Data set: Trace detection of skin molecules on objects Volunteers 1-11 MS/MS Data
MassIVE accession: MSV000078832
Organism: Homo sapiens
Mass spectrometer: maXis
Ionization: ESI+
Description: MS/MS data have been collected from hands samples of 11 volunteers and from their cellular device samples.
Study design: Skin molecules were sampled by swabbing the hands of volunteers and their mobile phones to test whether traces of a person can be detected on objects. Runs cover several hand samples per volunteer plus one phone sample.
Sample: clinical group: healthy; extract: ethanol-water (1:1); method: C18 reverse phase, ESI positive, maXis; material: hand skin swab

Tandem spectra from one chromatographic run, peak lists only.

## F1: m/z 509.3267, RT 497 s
- 99.116 : 7
- 133.090 : 7
- 175.098 : 6
- 177.051 : 6
- 188.111 : 8
- 221.146 : 7
- 259.726 : 8
- 265.158 : 8
- 282.237 : 11
- 288.175 : 8
- 324.848 : 8
- 326.162 : 7
- 341.257 : 10
- 425.329 : 7
- 451.359 : 7
- 463.465 : 8
- 465.291 : 8
- 494.792 : 8
- 502.667 : 7
- 507.328 : 7
- 507.360 : 6
- 509.324 : 100

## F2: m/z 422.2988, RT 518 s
- 127.144 : 62
- 179.137 : 65
- 189.001 : 64
- 194.113 : 71
- 216.923 : 100
- 218.921 : 59
- 226.975 : 64
- 288.150 : 60
- 294.277 : 54
- 333.304 : 49
- 374.295 : 59
- 376.318 : 49
- 419.173 : 48
- 420.301 : 54

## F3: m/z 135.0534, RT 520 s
- 98.829 : 27
- 108.086 : 30
- 135.052 : 100

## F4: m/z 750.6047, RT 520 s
- 215.136 : 11
- 226.948 : 14
- 230.920 : 10
- 277.005 : 8
- 285.849 : 9
- 301.143 : 16
- 304.851 : 8
- 328.172 : 9
- 360.326 : 9
- 365.132 : 12
- 367.257 : 12
- 367.360 : 8
- 388.401 : 10
- 406.332 : 9
- 409.337 : 9
- 413.268 : 100
- 414.271 : 19
- 415.260 : 9
- 486.812 : 9
- 525.843 : 10
- 543.520 : 12
- 585.152 : 9
- 650.447 : 8
- 667.704 : 9
- 702.760 : 9
- 709.377 : 11
- 710.387 : 11
- 724.726 : 9
- 725.009 : 10
- 732.828 : 8
- 737.071 : 9
- 746.458 : 8
- 747.486 : 8
- 748.073 : 13
- 748.835 : 11
- 749.031 : 11

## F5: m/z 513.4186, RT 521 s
- 130.055 : 62
- 153.070 : 67
- 172.110 : 100
- 175.055 : 48
- 226.945 : 75
- 227.962 : 46
- 242.921 : 74
- 243.937 : 59
- 266.880 : 59
- 303.186 : 46
- 310.913 : 49
- 378.393 : 74
- 378.896 : 74
- 439.880 : 57
- 454.359 : 49
- 455.339 : 56
- 458.310 : 56
- 470.193 : 41
- 508.367 : 79
- 509.826 : 56
- 510.859 : 34
- 511.363 : 72
- 511.412 : 61
- 511.480 : 70

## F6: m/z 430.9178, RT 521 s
- 90.973 : 52
- 90.987 : 17
- 156.985 : 10
- 158.964 : 14
- 194.193 : 11
- 226.953 : 100
- 227.176 : 6
- 228.963 : 17
- 233.092 : 5
- 257.219 : 10
- 279.164 : 14
- 294.932 : 16
- 320.856 : 12
- 338.352 : 11
- 342.311 : 24
- 361.323 : 11
- 362.938 : 16
- 384.300 : 12
- 388.303 : 6
- 400.786 : 5
- 429.221 : 17
- 429.270 : 16
- 429.320 : 18
- 429.406 : 17

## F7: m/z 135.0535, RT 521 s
- 135.053 : 100

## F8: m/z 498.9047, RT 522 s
- 90.978 : 53
- 95.994 : 31
- 107.054 : 56
- 121.102 : 36
- 158.962 : 100
- 159.907 : 15
- 192.098 : 41
- 219.908 : 7
- 226.948 : 98
- 228.954 : 33
- 249.152 : 35
- 263.121 : 55
- 282.784 : 47
- 294.938 : 41
- 296.865 : 55
- 350.879 : 42
- 355.285 : 36
- 360.315 : 48
- 361.323 : 21
- 362.917 : 28
- 388.362 : 48
- 388.844 : 32
- 391.299 : 46
- 428.290 : 36
- 430.953 : 60
- 434.656 : 22
- 438.238 : 31
- 457.284 : 58
- 468.177 : 46
- 496.243 : 42
- 496.704 : 33
- 497.374 : 45

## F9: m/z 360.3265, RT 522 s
- 90.978 : 85
- 92.125 : 5
- 158.967 : 65
- 163.079 : 34
- 177.093 : 26
- 226.951 : 100
- 259.021 : 30
- 261.749 : 9
- 293.128 : 31
- 315.216 : 35
- 322.325 : 27
- 358.268 : 29
- 358.358 : 8

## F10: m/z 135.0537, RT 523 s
- 97.920 : 37
- 121.086 : 26
- 135.053 : 100

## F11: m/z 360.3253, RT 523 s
- 90.978 : 27
- 226.947 : 90
- 239.236 : 28
- 267.274 : 25
- 319.152 : 22
- 333.864 : 24
- 342.172 : 20
- 343.317 : 17
- 357.347 : 7
- 358.375 : 17
- 360.324 : 100

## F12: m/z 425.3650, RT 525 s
- 156.993 : 9
- 226.957 : 8
- 243.935 : 8
- 245.827 : 1
- 257.203 : 9
- 290.987 : 5
- 291.198 : 8
- 301.140 : 9
- 314.169 : 6
- 322.329 : 8
- 349.744 : 7
- 381.351 : 7
- 382.261 : 6
- 405.367 : 6
- 418.889 : 3
- 421.432 : 9
- 421.878 : 3
- 423.349 : 9
- 425.361 : 100
